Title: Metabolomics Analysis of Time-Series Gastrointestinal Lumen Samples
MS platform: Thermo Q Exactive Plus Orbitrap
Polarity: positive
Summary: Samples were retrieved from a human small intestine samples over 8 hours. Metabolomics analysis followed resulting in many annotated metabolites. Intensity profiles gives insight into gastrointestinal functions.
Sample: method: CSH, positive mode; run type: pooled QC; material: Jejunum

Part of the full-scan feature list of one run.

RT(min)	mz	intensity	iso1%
12.02	752.731	3.1e5	-
12.02	258.151	1.6e5	-
12.02	217.106	1.4e5	-
12.03	320.257	5.3e5	-
12.03	757.686	2.6e5	-
12.03	187.058	2.1e5	-
12.03	600.848	1.5e5	-
12.03	520.438	1.4e5	-
12.04	758.690	2.1e5	-
12.04	177.022	1.6e5	-
12.04	212.075	4.9e5	-
12.04	753.734	1.8e5	-
12.04	214.064	1.6e5	-
12.05	214.148	9.0e5	-
12.06	466.382	1.8e5	-
12.07	214.037	5.8e5	-
12.07	343.333	3.0e5	-
12.07	243.943	1.5e5	-
12.07	450.359	4.8e5	-
12.08	760.828	2.9e5	63
12.10	490.871	1.6e5	-
12.10	252.047	1.6e5	-
12.10	214.150	7.5e5	-
12.10	213.229	2.1e5	-
12.11	158.035	1.5e5	-
12.11	292.228	1.4e5	-
12.12	359.328	1.4e5	-
12.13	1196.132	1.8e5	-
12.13	437.877	1.4e5	-
12.13	200.193	1.8e5	-
12.14	451.363	1.6e5	-
12.14	352.247	1.4e5	-
12.15	381.300	1.8e5	-
12.15	472.438	1.7e5	-
12.15	478.431	1.5e5	-
12.15	588.822	1.5e5	-
12.15	172.134	1.4e5	-
12.15	214.110	3.3e5	-
12.16	139.124	1.0e6	-
12.16	214.116	1.9e5	-
12.16	439.464	1.5e5	-
12.17	214.958	1.9e5	-
12.18	372.321	1.4e5	-
12.18	549.473	1.4e5	-
12.18	214.151	5.6e5	-
12.18	196.160	1.5e5	-
12.19	449.156	1.4e5	-
12.21	214.065	1.7e5	-
12.22	469.331	1.4e5	-
12.23	186.222	3.1e5	-
12.23	422.328	1.8e5	-
12.24	225.197	3.3e5	-
12.24	391.256	2.0e5	-
12.24	314.270	1.5e5	-
12.25	188.055	6.0e5	-
12.25	315.211	5.4e5	-
12.25	192.139	2.6e5	-
12.25	394.295	1.6e5	-
12.25	130.154	1.5e5	-
12.26	214.032	9.1e5	-
12.26	150.027	5.4e5	-
12.26	283.284	4.0e5	-
12.26	195.187	3.3e5	-
12.26	268.228	1.6e5	-
12.26	256.264	1.5e5	-
12.26	294.244	4.4e5	13
12.26	210.059	2.4e5	-
12.27	465.379	7.8e5	-
12.27	297.263	2.9e5	-
12.27	501.410	1.7e5	-
12.28	371.317	5.4e5	-
12.28	214.151	5.2e5	-
12.28	142.004	4.9e5	-
12.28	281.268	3.2e5	-
12.28	415.391	2.2e5	-
12.28	443.422	1.6e5	-
12.28	228.233	1.6e5	-
12.28	206.895	1.6e5	-
12.29	241.223	2.8e5	-
12.30	291.244	2.5e5	-
12.30	386.384	1.7e5	-
12.30	156.139	1.4e5	-
12.31	172.134	1.8e5	-
12.31	257.169	1.7e5	-
12.31	239.226	6.2e5	-
12.31	142.004	4.3e5	-
12.31	298.275	3.5e5	-
12.31	142.160	1.5e5	-
12.32	391.316	2.0e5	-
12.32	478.431	1.5e5	-
12.33	214.145	5.2e5	-
12.33	339.347	2.6e5	-
12.33	344.867	1.4e5	-
12.33	400.829	1.5e5	-
12.34	144.175	3.6e5	-
12.34	214.071	3.5e5	-
12.35	367.338	3.7e5	-
12.35	198.177	3.3e5	-
12.35	121.029	1.9e5	-
12.35	480.842	1.7e5	-
12.35	312.255	1.7e5	-
12.35	258.128	1.4e5	-
12.36	241.174	6.2e5	-
12.36	385.381	5.6e5	-
12.36	548.470	3.3e5	-
12.36	401.375	2.6e5	-
12.36	384.368	2.1e5	-
12.36	515.426	1.7e5	-
12.36	399.360	1.7e5	-
12.36	280.164	1.6e5	-
12.36	152.144	1.6e5	-
12.36	287.180	1.5e5	-
12.36	209.082	1.5e5	-
12.36	534.454	4.3e5	-
12.36	167.035	2.6e5	-
12.36	342.870	2.4e5	-
12.36	366.375	2.3e5	-
12.36	398.384	2.1e5	-
12.36	123.099	1.9e5	-
12.36	278.249	1.9e5	-
12.37	301.196	6.7e5	-
12.38	338.343	1.0e6	-
12.38	214.031	8.1e5	-
12.38	200.075	4.1e5	-
12.38	155.155	1.9e5	-
12.38	1065.939	1.8e5	-
12.38	314.270	1.5e5	-
12.39	1101.072	4.4e5	93
12.39	1072.021	4.0e5	-
12.39	254.249	2.2e5	-
12.39	161.133	2.0e5	-
12.39	123.896	1.6e5	-
12.39	147.117	1.4e5	-
12.39	214.071	3.6e5	-
12.39	158.035	1.5e5	-
12.40	256.047	1.9e5	-
12.41	214.035	9.0e5	-
12.41	142.160	1.6e5	-
12.42	383.365	7.7e5	-
12.42	399.396	4.2e5	-
12.42	399.360	2.2e5	-
12.42	341.318	1.8e5	-
12.42	214.145	5.9e5	-
12.42	410.858	3.3e5	-
12.42	466.382	2.1e5	-
12.42	1323.251	1.9e5	-
12.42	130.154	1.6e5	-
12.42	468.817	1.6e5	-
12.42	161.008	1.4e5	-
12.43	225.210	1.0e6	-
12.43	130.165	1.5e5	-
12.43	425.448	1.4e5	-
12.44	458.422	2.2e5	-
12.44	457.438	1.4e5	-
12.45	214.071	4.5e5	-
12.45	198.177	3.1e5	-
12.45	214.113	2.8e5	-
12.45	159.027	2.0e5	-
12.45	214.058	1.9e5	-
12.45	170.118	1.5e5	-
12.46	259.148	4.2e5	-
12.46	535.458	1.6e5	-
12.47	857.742	8.2e5	57
12.47	1373.213	2.4e5	93
12.47	588.822	1.9e5	-
12.48	546.833	2.6e5	-
12.48	214.064	2.0e5	-
12.48	310.239	1.6e5	-
12.48	481.256	1.5e5	-
12.49	413.375	1.6e5	-
12.50	304.060	1.4e5	-
12.51	218.085	2.8e5	-
12.51	284.911	2.8e5	-
12.51	210.059	2.1e5	-
12.52	172.207	4.4e5	-
12.52	415.391	2.2e5	-
12.53	216.924	1.1e6	-
12.53	140.127	1.6e5	-
12.54	598.850	3.8e5	-
12.55	211.194	5.3e5	-
12.55	228.197	1.5e5	-
12.56	397.380	5.9e5	-
12.56	682.809	2.2e5	-
12.56	159.027	1.7e5	-
12.56	218.921	4.8e5	-
12.56	304.262	2.3e5	-
12.56	412.855	2.2e5	-
12.56	614.821	1.9e5	-
12.56	548.830	1.8e5	-
12.56	342.193	1.8e5	-
12.56	422.328	1.7e5	-
12.56	209.081	1.4e5	-
12.57	436.328	3.3e5	-
12.57	354.896	2.6e5	-
12.57	480.843	2.1e5	-
12.57	478.431	1.6e5	47
12.58	420.887	8.7e5	-
12.58	237.077	2.6e5	-
12.58	336.252	3.5e5	-
12.58	750.796	2.0e5	-
12.58	600.847	1.8e5	-
12.59	214.110	3.0e5	-
12.60	214.145	6.4e5	-
12.60	478.845	3.1e5	-
12.61	297.291	3.6e5	-
12.61	209.202	3.2e5	-
12.62	372.048	2.0e5	-
12.63	214.030	5.9e5	-
12.63	422.884	2.8e5	-
12.63	391.256	1.5e5	-
12.64	214.033	8.8e5	-
12.64	352.899	6.3e5	-
12.64	530.863	2.6e5	-
12.64	481.400	1.9e5	-
12.64	506.422	1.7e5	-
12.64	214.958	1.6e5	-
12.65	153.139	5.1e5	-
12.65	181.171	2.1e5	-
12.65	130.165	1.7e5	-
12.65	215.106	1.4e5	-
12.66	125.108	9.8e5	-
12.66	167.155	2.5e5	-
12.66	490.872	2.2e5	-
12.66	229.110	2.1e5	-
12.67	488.874	7.2e5	-
12.67	227.207	3.5e5	-
12.67	415.274	3.1e5	-
12.67	318.242	3.0e5	-
12.67	213.192	2.2e5	-
12.67	734.825	1.6e5	-
12.67	334.236	1.5e5	-
12.67	449.339	5.1e5	31
12.67	760.826	5.0e5	-
12.67	283.276	4.9e5	-
12.67	692.838	4.7e5	-
12.67	556.862	4.2e5	-
12.67	624.850	4.2e5	-
12.67	870.801	1.9e5	-
12.67	558.860	1.8e5	-
12.67	802.813	1.4e5	-
12.68	214.149	8.5e5	-
12.68	676.867	3.8e5	-
12.68	828.813	3.3e5	-
12.68	786.836	1.8e5	-
12.68	896.802	1.8e5	-
12.68	694.835	1.6e5	-
12.69	1042.806	1.0e6	-
12.69	178.135	5.8e5	-
12.69	217.105	5.5e5	-
12.69	880.829	4.1e5	-
12.69	948.817	3.3e5	-
12.69	194.129	2.7e5	-
12.69	757.854	2.5e5	-
12.69	689.867	2.2e5	-
12.69	1016.806	2.2e5	-
12.69	765.841	2.1e5	-
12.69	663.859	1.7e5	-
12.69	731.847	1.6e5	-
12.69	803.546	1.6e5	-
12.70	294.940	8.7e5	-
12.70	804.848	8.2e5	-
12.70	736.860	7.9e5	-
12.70	668.873	7.2e5	-
12.70	429.242	7.1e5	30
12.70	1110.793	6.7e5	-
12.70	1178.781	5.5e5	-
12.70	600.885	3.2e5	-
12.70	723.861	3.0e5	-
12.70	178.123	2.6e5	-
12.70	220.168	2.1e5	-
12.70	1084.791	2.0e5	-
12.70	778.847	1.9e5	-
12.70	218.152	1.8e5	-
12.70	214.031	6.8e5	-
12.70	187.058	5.3e5	-
12.70	258.099	4.9e5	-
12.70	173.079	3.8e5	-
12.71	300.146	9.8e5	-
12.71	242.122	9.4e5	12
12.71	488.958	8.4e5	-
12.71	556.946	5.8e5	-
12.71	624.933	4.6e5	-
12.71	760.908	4.0e5	-
12.71	692.920	3.8e5	-
12.71	672.856	3.3e5	-
12.71	828.896	3.0e5	-
12.71	198.178	2.7e5	-
12.71	896.885	2.5e5	-
12.71	808.831	2.1e5	-
12.71	138.128	2.0e5	-
12.71	302.142	1.7e5	-
12.71	876.820	1.6e5	-
12.71	160.181	1.5e5	-
12.72	198.957	6.9e5	-
12.72	284.995	6.5e5	-
12.72	128.954	6.3e5	-
12.72	420.970	4.9e5	-
12.72	264.930	4.7e5	-
12.72	468.893	3.5e5	-
12.72	666.921	2.1e5	-
12.73	172.207	4.8e5	-
12.73	400.905	3.3e5	-
12.73	332.917	2.9e5	-
12.73	536.880	2.9e5	-
12.73	740.844	2.7e5	-
12.74	608.879	9.4e5	-
12.74	744.855	5.0e5	7
12.74	854.831	2.7e5	-
12.74	692.839	2.7e5	-
12.74	786.843	2.4e5	-
12.74	812.843	1.9e5	-
12.74	922.818	1.5e5	-
12.75	540.892	7.9e5	6
12.75	472.904	6.9e5	-
12.75	676.867	4.6e5	-
12.76	214.071	2.4e5	-
12.76	186.223	2.2e5	-
12.76	556.863	2.2e5	-
12.76	718.854	1.7e5	-
12.76	598.851	1.6e5	-
12.76	159.027	1.5e5	-
12.76	252.047	4.4e5	-
12.76	602.862	2.1e5	-
12.76	670.850	1.6e5	-
12.77	214.113	1.8e5	-
12.78	352.899	1.8e5	-
12.78	214.064	1.4e5	-
12.78	164.921	1.4e5	-
12.79	258.151	2.3e5	-
12.81	466.887	2.5e5	-
12.82	214.030	5.0e5	-
12.82	214.145	4.5e5	-
12.83	534.875	2.7e5	-
12.83	492.886	1.7e5	-
12.85	135.102	4.4e5	-
12.87	135.102	4.4e5	-
12.96	139.124	5.6e5	-
